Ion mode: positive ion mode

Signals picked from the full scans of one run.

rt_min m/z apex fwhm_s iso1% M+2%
6.81 285.165 2.2e1 2 - -
6.81 145.932 1.6e1 4 - -
6.83 1705.177 1.9e1 6 - -
6.84 1464.119 2.1e1 4 - -
6.85 158.005 2.9e1 5 - -
6.86 115.965 2.0e1 10 - -
6.86 110.018 1.9e1 14 - -
6.86 130.008 1.8e1 7 - -
6.90 112.015 3.6e1 19 - -
6.91 169.979 2.1e1 6 - -
6.94 156.973 1.6e1 4 - -
6.95 130.967 6.5e1 62 - -
7.01 616.277 2.7e1 5 - -
7.01 273.187 1.6e1 3 - -
7.02 557.158 8.1e1 4 - -
7.02 169.978 1.9e1 7 - -
7.03 821.217 1.7e1 5 - -
7.04 186.955 4.3e1 6 - -
7.05 158.003 4.1e1 14 - -
7.07 839.224 2.1e1 5 - -
7.08 128.950 5.3e1 8 - -
7.09 714.056 8.5e1 4 46 15
7.09 509.138 1.8e1 2 - -
7.10 141.959 5.3e1 12 - -
7.10 330.074 4.6e1 6 - -
7.10 429.986 3.2e1 3 - -
7.14 713.200 3.7e1 2 - -
7.15 235.169 6.7e1 6 - -
7.15 213.146 6.6e1 6 - -
7.15 301.074 6.2e1 6 - -
7.15 159.115 6.1e1 6 - -
7.15 135.115 5.1e1 5 - -
7.15 709.359 4.9e1 5 - -
7.15 167.140 4.0e1 4 - -
7.16 367.182 8.6e1 5 - -
7.16 177.125 7.5e1 4 - -
7.16 603.419 7.5e1 5 - -
7.16 487.337 7.5e1 3 - -
7.16 708.363 6.9e1 5 67 -
7.16 267.064 4.7e1 8 - -
7.16 506.344 4.7e1 2 - -
7.16 1091.496 4.5e1 5 95 -
7.16 133.098 4.4e1 4 - -
7.16 594.267 3.9e1 5 44 -
7.17 621.425 6.2e1 5 - -
7.17 387.147 5.4e1 3 - -
7.17 692.337 3.2e1 4 - -
7.17 717.359 3.1e1 3 - -
7.17 719.353 2.2e1 3 - -
7.17 312.226 1.7e1 4 - -
7.17 469.324 1.5e1 3 - -
7.18 360.272 6.3e1 7 - -
7.18 307.084 4.8e1 7 - -
7.18 1096.493 1.7e1 4 - -
7.19 374.284 7.6e1 7 - -
7.19 196.140 4.8e1 4 - -
7.19 361.270 2.3e1 3 - -
7.21 186.960 2.1e1 4 - -
7.21 557.160 6.0e1 5 - -
7.21 962.420 3.5e1 3 - -
7.21 115.970 1.6e1 5 - -
7.23 186.953 3.3e1 4 - -
7.23 315.232 3.1e1 3 - -
7.23 498.145 2.2e1 4 - -
7.23 662.271 1.9e1 5 - -
7.24 111.984 2.6e1 6 - -
7.24 158.002 2.6e1 2 - -
7.26 154.991 2.0e1 4 - -
7.26 115.963 2.1e1 5 - -
7.27 169.976 1.5e1 11 - -
7.28 128.952 5.6e1 7 - -
7.29 659.128 3.3e1 4 - -
7.30 1461.493 2.8e1 5 - -
7.31 100.508 1.7e1 6 - -
7.36 186.958 4.6e1 10 - -
7.37 128.952 4.9e1 14 - -
7.37 467.270 1.6e1 4 - -
7.39 112.016 3.4e1 13 - -
7.40 226.180 4.6e1 5 - -
7.40 396.226 2.9e1 6 - -
7.40 158.002 2.6e1 15 - -
7.41 141.958 4.3e1 9 - -
7.41 432.118 1.8e1 3 - -
7.44 111.984 2.9e1 17 - -
7.45 110.019 2.5e1 9 - -
7.46 130.966 6.0e1 28 - -
7.52 285.065 3.8e1 4 - -
7.52 110.015 2.0e1 4 - -
7.52 511.182 2.0e1 3 - -
7.53 139.984 1.8e1 6 - -
7.53 323.079 7.2e1 5 - -
7.53 283.060 4.6e1 3 - -
7.53 211.128 2.9e1 4 - -
7.54 123.117 2.1e1 6 - -
7.55 186.954 3.4e1 4 - -
7.55 617.280 1.6e1 3 - -
7.56 613.297 6.8e1 2 39 51
7.57 583.336 2.4e1 4 - -
7.58 177.128 8.7e1 5 - -
7.58 259.205 3.1e1 3 - -
7.58 710.386 2.6e1 6 - -
7.58 1101.558 2.1e1 4 - -
7.58 121.100 1.9e1 8 - -
7.59 387.163 8.0e1 7 23 -
7.59 712.391 7.1e1 5 - -
7.59 369.197 6.8e1 6 - -
7.59 489.346 6.1e1 5 - -
7.59 713.400 5.8e1 3 - -
7.59 625.462 5.1e1 2 38 -
7.59 135.115 4.8e1 5 - -
7.59 167.142 4.1e1 4 - -
7.59 721.398 3.9e1 6 52 -
7.59 171.099 3.1e1 3 - -
7.59 151.115 3.0e1 3 - -
7.59 125.096 2.0e1 5 - -
7.59 177.124 7.7e1 6 - -
7.59 376.300 6.7e1 5 - -
7.59 489.356 5.8e1 3 - -
7.59 362.284 5.5e1 5 39 -
7.59 607.449 3.8e1 5 - -
7.59 1098.540 3.7e1 5 - -
7.59 508.360 3.6e1 4 - -
7.59 596.295 3.6e1 4 - -
7.59 696.384 3.0e1 3 - -
7.60 348.267 6.2e1 5 - -
7.60 723.378 2.5e1 6 - -
7.60 699.412 2.5e1 5 - -
7.60 1045.618 1.9e1 5 - -
7.61 362.290 6.1e1 7 - -
7.61 389.159 4.6e1 5 18 -
7.61 613.293 3.7e1 4 - -
7.62 426.174 3.1e1 4 - -
7.62 1099.539 1.9e1 8 - -
7.64 151.112 2.7e1 3 - -
7.65 111.016 5.4e1 7 - -
7.66 601.316 5.2e1 5 - -
7.66 141.959 3.2e1 4 - -
7.67 603.313 2.4e1 2 - -
7.68 600.306 3.7e1 3 - -
7.68 280.090 2.7e1 5 - -
7.69 137.130 7.9e1 6 - -
7.69 133.100 7.6e1 7 - -
7.69 536.151 2.6e1 3 - -
7.69 215.161 2.6e1 4 - -
7.69 109.103 1.7e1 6 - -
7.70 480.231 6.6e1 5 - -
7.70 135.115 6.6e1 4 - -
7.70 750.296 5.9e1 5 - -
7.70 105.070 4.3e1 6 - -
7.70 478.228 2.3e1 3 - -
7.70 487.231 7.2e1 5 42 -
7.70 135.118 6.5e1 8 - -
7.70 749.294 5.8e1 5 - -
7.70 107.086 2.5e1 3 - -
7.71 119.085 6.8e1 6 - -
7.71 121.100 3.8e1 3 - -
7.71 467.269 2.7e1 7 - -
7.71 167.142 2.3e1 6 - -
7.72 487.240 6.2e1 5 - -
7.72 273.077 6.0e1 3 - -
7.72 751.297 2.5e1 3 - -
7.72 123.080 2.1e1 7 - -
7.72 762.308 2.0e1 4 - -
7.72 753.299 1.8e1 5 - -
7.72 154.986 1.6e1 6 - -
7.73 268.081 4.4e1 4 - -
7.73 141.093 1.7e1 4 - -
7.74 115.072 1.6e1 4 - -
7.80 111.016 6.8e1 4 - -
7.80 113.964 6.1e1 32 - -
7.81 130.005 2.0e1 5 - -
7.82 128.951 5.6e1 38 - -
7.82 169.981 1.8e1 5 - -
7.84 158.007 2.5e1 5 - -
7.85 112.017 3.6e1 13 - -
7.85 110.018 2.2e1 5 - -
7.86 186.959 4.2e1 4 - -
7.88 141.958 4.9e1 9 - -
7.88 154.995 2.0e1 8 - -
7.90 111.984 2.0e1 9 - -
7.91 681.270 2.1e1 4 - -
7.92 602.349 7.1e1 4 - -
7.92 679.254 3.5e1 4 - -
7.92 505.275 5.9e1 4 - -
7.93 487.278 3.8e1 7 - -
7.93 158.003 3.2e1 11 - -
7.93 284.243 2.3e1 4 - -
7.94 283.240 6.5e1 6 - -
7.94 532.285 4.5e1 7 - -
7.94 608.295 2.6e1 6 - -
7.95 513.282 5.2e1 6 - -
7.95 641.241 3.4e1 7 - -
7.95 609.277 2.3e1 8 - -
7.95 154.988 2.2e1 7 - -
7.95 583.297 1.7e1 5 - -
7.96 607.304 7.6e1 7 - -
7.96 547.282 5.5e1 6 - -
7.96 513.272 3.3e1 8 - -
7.96 569.326 2.1e1 3 - -
7.96 684.254 1.7e1 4 - -
